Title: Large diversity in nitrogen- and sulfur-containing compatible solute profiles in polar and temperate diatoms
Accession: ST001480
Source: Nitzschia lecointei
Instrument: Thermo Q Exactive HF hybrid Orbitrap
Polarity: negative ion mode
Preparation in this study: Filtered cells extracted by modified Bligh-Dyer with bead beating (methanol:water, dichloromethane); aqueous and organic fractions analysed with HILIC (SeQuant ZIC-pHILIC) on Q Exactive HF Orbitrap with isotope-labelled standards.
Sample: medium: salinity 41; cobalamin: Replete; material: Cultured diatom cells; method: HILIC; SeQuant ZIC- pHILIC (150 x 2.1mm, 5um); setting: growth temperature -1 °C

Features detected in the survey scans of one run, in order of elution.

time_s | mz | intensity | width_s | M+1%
232 | 90.970 | 8.8e4 | 4 | -
233 | 61.998 | 1.9e5 | 6 | -
233 | 171.102 | 1.4e5 | 10 | -
233 | 146.024 | 1.0e5 | 9 | -
234 | 74.993 | 1.3e5 | 21 | -
234 | 277.145 | 9.8e4 | 12 | -
235 | 213.074 | 2.7e5 | 10 | -
235 | 206.163 | 1.3e5 | 15 | -
235 | 103.039 | 9.2e4 | 6 | -
236 | 61.115 | 5.8e5 | 10 | -
236 | 60.869 | 5.7e5 | 12 | -
238 | 126.904 | 1.3e5 | 11 | -
239 | 227.201 | 1.5e5 | 27 | -
240 | 256.237 | 3.1e5 | 23 | -
241 | 111.055 | 2.1e5 | 11 | -
241 | 110.035 | 1.6e5 | 8 | -
241 | 114.019 | 1.4e5 | 5 | -
241 | 99.019 | 1.2e5 | 21 | -
242 | 165.019 | 1.3e5 | 17 | -
243 | 61.036 | 2.8e5 | 76 | -
243 | 250.892 | 3.8e5 | 18 | -
243 | 227.472 | 2.3e5 | 15 | -
243 | 143.070 | 9.5e4 | 10 | -
244 | 168.059 | 2.2e5 | 23 | -
244 | 316.922 | 1.5e5 | 15 | -
245 | 161.913 | 6.6e5 | 21 | -
246 | 137.940 | 3.2e5 | 85 | -
246 | 60.957 | 2.8e5 | 23 | -
247 | 62.984 | 5.1e5 | 18 | -
247 | 65.013 | 5.1e5 | 7 | -
247 | 132.056 | 4.9e5 | 6 | -
247 | 114.935 | 4.7e5 | 11 | -
247 | 145.051 | 4.0e5 | 7 | -
247 | 82.029 | 3.2e5 | 12 | -
247 | 60.947 | 3.1e5 | 37 | -
247 | 105.045 | 3.1e5 | 6 | -
247 | 121.051 | 3.1e5 | 8 | -
247 | 225.926 | 2.5e5 | 8 | -
247 | 134.035 | 2.4e5 | 5 | -
247 | 199.170 | 2.1e5 | 32 | -
247 | 81.045 | 2.1e5 | 31 | -
247 | 68.013 | 2.1e5 | 9 | -
247 | 95.024 | 1.9e5 | 9 | -
247 | 150.066 | 1.6e5 | 18 | -
247 | 72.992 | 1.2e5 | 7 | -
248 | 115.920 | 2.5e5 | 15 | -
248 | 231.943 | 2.2e5 | 18 | -
248 | 273.077 | 2.0e5 | 20 | -
248 | 194.076 | 1.0e5 | 19 | -
249 | 212.023 | 1.8e5 | 26 | -
250 | 117.928 | 1.0e5 | 11 | -
251 | 121.028 | 1.8e5 | 9 | -
251 | 111.019 | 9.7e4 | 31 | -
251 | 301.804 | 8.9e4 | 7 | -
253 | 249.055 | 2.8e5 | 21 | -
253 | 171.102 | 1.2e5 | 12 | -
253 | 101.060 | 1.1e5 | 7 | -
255 | 227.469 | 2.2e5 | 14 | -
255 | 60.869 | 6.4e5 | 6 | -
255 | 114.019 | 1.6e5 | 12 | -
255 | 141.001 | 1.5e5 | 29 | -
257 | 194.905 | 1.3e5 | 28 | -
257 | 101.023 | 1.1e5 | 13 | -
257 | 167.057 | 8.1e4 | 8 | -
259 | 114.935 | 5.0e5 | 18 | -
259 | 118.040 | 2.1e5 | 12 | -
259 | 92.049 | 1.8e5 | 54 | -
260 | 61.005 | 2.1e5 | 32 | -
261 | 92.024 | 2.3e5 | 8 | -
261 | 107.043 | 1.9e5 | 22 | -
261 | 123.055 | 1.9e5 | 8 | -
261 | 163.062 | 9.8e4 | 9 | -
261 | 187.108 | 9.2e4 | 8 | -
262 | 88.003 | 1.6e5 | 6 | -
262 | 60.974 | 1.3e5 | 12 | -
262 | 95.024 | 9.4e4 | 11 | -
263 | 61.027 | 3.5e5 | 38 | -
264 | 61.115 | 6.5e5 | 9 | -
264 | 136.051 | 1.5e5 | 14 | -
265 | 214.081 | 2.1e5 | 12 | -
265 | 171.066 | 1.4e5 | 13 | -
265 | 225.927 | 8.5e4 | 5 | -
266 | 60.957 | 3.1e5 | 14 | -
266 | 180.090 | 1.9e5 | 45 | -
267 | 60.869 | 6.3e5 | 11 | -
269 | 146.024 | 1.1e5 | 16 | -
270 | 213.074 | 2.2e5 | 7 | -
270 | 61.009 | 1.4e5 | 14 | -
270 | 100.985 | 1.3e5 | 25 | -
271 | 178.081 | 1.8e5 | 35 | -
272 | 114.019 | 1.3e5 | 7 | -
272 | 206.163 | 1.2e5 | 18 | -
273 | 61.017 | 5.4e5 | 18 | -
274 | 88.003 | 1.3e5 | 24 | -
276 | 61.027 | 3.3e5 | 7 | -
277 | 150.066 | 1.3e5 | 7 | -
278 | 61.998 | 1.7e5 | 8 | -
279 | 105.045 | 1.7e5 | 10 | -
279 | 117.018 | 1.0e5 | 13 | -
280 | 180.093 | 3.6e5 | 37 | -
280 | 60.977 | 1.7e5 | 7 | -
281 | 60.869 | 5.6e5 | 13 | -
281 | 235.954 | 8.6e4 | 6 | -
281 | 227.467 | 2.2e5 | 8 | -
281 | 99.019 | 1.7e5 | 9 | -
281 | 135.097 | 1.1e5 | 23 | -
282 | 88.039 | 1.1e5 | 16 | -
282 | 112.998 | 1.0e5 | 7 | -
282 | 74.993 | 1.0e5 | 10 | -
284 | 84.008 | 1.6e5 | 71 | -
285 | 129.055 | 1.7e5 | 62 | -
285 | 146.024 | 1.1e5 | 11 | -
286 | 164.035 | 1.7e5 | 39 | -
287 | 142.050 | 8.6e4 | 26 | -
287 | 138.019 | 8.1e4 | 7 | -
288 | 109.941 | 1.5e5 | 7 | -
289 | 60.869 | 6.4e5 | 10 | -
289 | 114.935 | 4.5e5 | 14 | -
291 | 227.464 | 1.5e5 | 4 | -
291 | 135.097 | 1.4e5 | 9 | -
291 | 96.008 | 1.1e5 | 7 | -
291 | 114.019 | 1.0e5 | 11 | -
292 | 141.001 | 1.5e5 | 55 | -
293 | 91.029 | 6.2e5 | 7 | -
293 | 65.013 | 5.4e5 | 7 | -
293 | 92.024 | 5.2e5 | 7 | -
293 | 68.013 | 3.8e5 | 5 | -
293 | 134.035 | 2.1e5 | 6 | -
293 | 96.056 | 1.9e5 | 10 | -
293 | 95.024 | 1.2e5 | 6 | -
294 | 61.115 | 6.5e5 | 20 | -
294 | 60.869 | 6.2e5 | 7 | -
294 | 61.027 | 3.5e5 | 14 | -
294 | 60.957 | 2.5e5 | 15 | -
297 | 90.027 | 2.7e5 | 51 | -
297 | 93.000 | 2.1e5 | 15 | -
298 | 61.005 | 2.4e5 | 13 | -
299 | 130.040 | 4.3e5 | 6 | -
299 | 171.067 | 3.7e5 | 9 | -
299 | 120.056 | 3.7e5 | 11 | -
299 | 157.051 | 3.4e5 | 7 | -
299 | 118.040 | 3.3e5 | 12 | -
299 | 133.051 | 3.2e5 | 5 | -
299 | 194.906 | 2.8e5 | 57 | -
299 | 162.067 | 1.9e5 | 9 | -
299 | 175.062 | 1.5e5 | 11 | -
300 | 61.017 | 6.6e5 | 6 | -
300 | 101.023 | 1.5e5 | 69 | -
300 | 61.010 | 1.4e5 | 8 | -
301 | 137.940 | 4.0e5 | 104 | -
302 | 107.043 | 2.8e5 | 12 | -
302 | 144.056 | 1.6e5 | 8 | -
302 | 198.078 | 1.0e5 | 7 | -
304 | 96.008 | 1.3e5 | 10 | -
304 | 239.140 | 1.1e5 | 21 | -
305 | 82.040 | 6.9e5 | 4 | -
305 | 91.029 | 6.6e5 | 9 | -
305 | 111.055 | 2.6e5 | 9 | -
305 | 147.067 | 2.3e5 | 7 | -
305 | 122.035 | 1.7e5 | 8 | -
305 | 95.024 | 1.3e5 | 8 | -
306 | 105.045 | 3.5e5 | 11 | -
306 | 163.062 | 2.5e5 | 12 | -
307 | 60.957 | 3.4e5 | 25 | -
307 | 60.947 | 2.7e5 | 7 | -
307 | 61.010 | 1.4e5 | 8 | -
307 | 140.985 | 1.1e5 | 6 | -
307 | 114.935 | 5.6e5 | 14 | -
307 | 117.018 | 1.1e5 | 5 | -
308 | 61.027 | 2.9e5 | 26 | -
308 | 88.003 | 1.4e5 | 44 | -
311 | 261.097 | 2.4e5 | 29 | -
312 | 117.928 | 1.7e5 | 56 | -
313 | 213.074 | 2.2e5 | 12 | -
314 | 227.468 | 1.6e5 | 8 | -
314 | 61.006 | 1.4e5 | 7 | -
315 | 91.029 | 6.7e5 | 5 | -
315 | 92.024 | 5.5e5 | 5 | -
315 | 145.051 | 5.3e5 | 5 | -
315 | 121.051 | 5.1e5 | 4 | -
315 | 123.055 | 3.7e5 | 4 | -
315 | 150.066 | 3.7e5 | 4 | -
315 | 163.062 | 3.6e5 | 5 | -
315 | 136.051 | 3.6e5 | 5 | -
315 | 148.051 | 3.3e5 | 4 | -
315 | 131.035 | 3.3e5 | 5 | -
315 | 99.019 | 3.1e5 | 7 | -
315 | 110.035 | 3.0e5 | 4 | -
315 | 68.013 | 2.8e5 | 19 | -
315 | 171.067 | 2.6e5 | 9 | -
315 | 134.035 | 2.6e5 | 14 | -
315 | 159.067 | 2.5e5 | 9 | -
315 | 146.072 | 2.5e5 | 6 | -
315 | 96.056 | 2.4e5 | 6 | -
315 | 107.024 | 2.4e5 | 7 | -
315 | 138.066 | 2.3e5 | 26 | -
315 | 157.051 | 2.3e5 | 9 | -
315 | 130.040 | 2.2e5 | 8 | -
315 | 147.067 | 2.2e5 | 6 | -
315 | 177.078 | 2.1e5 | 9 | -
